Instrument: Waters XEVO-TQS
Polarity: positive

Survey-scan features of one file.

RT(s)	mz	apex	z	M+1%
499	756.336	1.3e8	-	-
499	785.977	1.3e8	-	-
499	756.272	1.3e8	-	-
499	756.208	1.3e8	-	-
499	786.361	1.3e8	-	-
499	779.831	1.3e8	-	-
499	779.895	1.3e8	-	-
499	783.032	1.3e8	-	-
499	783.096	1.3e8	-	-
499	783.160	1.3e8	-	-
499	783.224	1.3e8	-	-
499	782.583	1.3e8	-	-
499	782.647	1.3e8	-	-
499	782.776	1.3e8	-	-
499	782.840	1.3e8	-	-
499	782.904	1.3e8	-	-
499	782.712	1.3e8	-	-
501	755.952	1.3e8	-	-
501	755.888	1.3e8	-	-
501	757.616	1.3e8	-	-
501	757.552	1.3e8	-	-
501	757.488	1.3e8	-	-
501	757.680	1.3e8	-	-
501	785.784	1.3e8	-	-
501	786.425	1.3e8	-	-
501	783.864	1.3e8	-	-
501	782.968	1.3e8	-	-
503	793.595	1.3e8	-	-
503	793.659	1.3e8	-	-
503	793.723	1.3e8	-	-
503	791.930	1.3e8	-	-
503	786.489	1.3e8	-	-
503	786.553	1.3e8	-	-
503	786.617	1.3e8	-	-
503	783.800	1.3e8	-	-
503	783.288	1.3e8	-	-
503	783.352	1.3e8	-	-
503	783.416	1.3e8	-	-
503	783.480	1.3e8	-	-
503	783.544	1.3e8	-	-
